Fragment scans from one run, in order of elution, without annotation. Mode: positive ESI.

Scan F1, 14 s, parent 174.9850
(56.9653,29) / (84.9598,89) / (87.0442,53) / (97.0078,134) / (106.9921,260) / (125.0026,653) / (148.0190,27) / (156.9747,59) / (158.0031,165) / (163.9629,65) / (166.0291,26) / (172.9680,38) / (174.9851,1000)

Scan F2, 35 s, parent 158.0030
(78.9972,88) / (97.0077,370) / (106.9920,468) / (125.0026,1000) / (126.0438,142)

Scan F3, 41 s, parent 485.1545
(207.0540,119) / (233.0686,211) / (251.0802,116) / (277.0959,1000) / (305.1562,47) / (439.1503,451)

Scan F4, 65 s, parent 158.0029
(78.9972,66) / (97.0076,372) / (97.0648,93) / (106.9919,401) / (125.0025,1000)

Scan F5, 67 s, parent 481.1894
(90.9768,82) / (275.1096,30) / (319.1364,539) / (320.1390,27) / (368.0228,24) / (470.8326,22) / (481.1906,1000)

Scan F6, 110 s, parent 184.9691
(84.9598,1000) / (102.9703,214) / (117.9799,60) / (120.9810,78) / (125.9862,64) / (143.9969,206) / (162.0075,167) / (167.0163,108) / (174.9851,249) / (184.9694,927)

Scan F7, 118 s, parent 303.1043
(109.0760,148) / (231.0840,1000) / (232.0874,43) / (303.1044,693)

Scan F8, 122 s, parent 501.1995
(243.1195,41) / (287.1464,78) / (305.1562,72) / (331.1724,96) / (349.1833,333) / (367.1130,46) / (393.2095,781) / (394.2151,51) / (395.1452,173) / (403.2306,42) / (483.1863,65) / (501.2014,1000)

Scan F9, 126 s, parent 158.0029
(78.9971,85) / (97.0076,373) / (106.9919,464) / (125.0024,1000)

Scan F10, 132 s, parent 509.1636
(52.9687,28) / (79.0545,42) / (183.0786,40) / (246.9427,152) / (286.9859,66) / (299.8748,36) / (303.8790,39) / (402.0910,45) / (463.0887,145) / (509.1634,1000)

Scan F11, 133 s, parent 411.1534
(163.0278,52) / (189.0433,61) / (207.0540,112) / (233.0696,187) / (251.0800,82) / (277.0953,144) / (321.1218,134) / (365.1485,1000) / (366.1518,65)

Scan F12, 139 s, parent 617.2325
(163.0276,69) / (207.0542,161) / (233.0694,373) / (251.0801,261) / (259.0847,71) / (277.0952,250) / (301.0743,63) / (321.1203,85) / (323.0555,96) / (338.1056,63) / (365.1474,172) / (409.1747,1000) / (571.2279,630) / (572.2309,63)

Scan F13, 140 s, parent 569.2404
(349.1833,199) / (407.1890,919) / (408.1917,48) / (569.2414,1000)

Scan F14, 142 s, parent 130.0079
(78.9972,124) / (87.0041,276) / (88.9526,420) / (97.0076,1000) / (98.0200,64) / (103.0390,47) / (103.0542,56) / (106.9632,91) / (107.0253,90) / (113.9637,91) / (120.0236,262)

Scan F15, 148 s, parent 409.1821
(123.0231,18) / (149.0388,17) / (193.0650,61) / (207.0444,22) / (207.0544,15) / (233.0681,48) / (251.0800,21) / (277.0950,29) / (321.1201,17) / (349.1836,27) / (350.1869,167) / (351.1891,44) / (365.1479,17) / (409.1848,1000)

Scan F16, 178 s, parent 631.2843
(163.0277,231) / (189.0433,215) / (207.0540,455) / (233.0695,697) / (251.0800,349) / (259.0852,79) / (277.0952,577) / (303.1103,90) / (321.1217,194) / (347.1378,82) / (365.1482,110) / (541.2539,93) / (585.2792,1000) / (586.2827,128)

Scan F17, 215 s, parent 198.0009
(106.9919,77) / (125.0025,175) / (156.9744,74) / (158.0028,97) / (174.9849,1000) / (176.0131,47) / (179.9904,45) / (198.0008,399)

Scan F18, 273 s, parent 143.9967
(56.9652,115) / (70.0128,127) / (79.0180,784) / (84.9597,1000) / (88.0231,347) / (97.0075,45) / (102.9702,228) / (120.0235,173) / (120.9807,97) / (121.9660,116) / (122.0191,82)

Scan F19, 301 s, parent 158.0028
(78.9971,64) / (97.0076,377) / (106.9919,397) / (125.0025,1000)

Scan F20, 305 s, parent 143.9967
(56.9652,115) / (70.0128,162) / (79.0180,1000) / (84.9597,773) / (88.0231,417) / (102.9702,180) / (120.0235,83) / (120.9807,77) / (121.9660,147) / (122.0191,66)

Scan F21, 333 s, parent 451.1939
(387.1512,286) / (405.1619,1000) / (406.1646,78) / (410.1674,42) / (423.1728,124) / (428.1788,162) / (446.1902,60)

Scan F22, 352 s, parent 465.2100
(69.0324,57) / (133.0992,49) / (271.1543,43) / (383.1573,42) / (401.1669,364) / (419.1773,1000) / (420.1803,99) / (424.1819,69) / (437.1890,124) / (442.1954,169) / (460.2059,75)

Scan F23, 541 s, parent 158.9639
(90.9766,1000) / (102.0913,110)

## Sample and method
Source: Homo sapiens
MS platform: Q Exactive
Study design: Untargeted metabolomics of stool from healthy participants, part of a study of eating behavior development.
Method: C18 RP-UHPLC, Q Exactive, positive mode
Material: stool
Clinical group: healthy
Extract: ethanol-water (9:1)
Project: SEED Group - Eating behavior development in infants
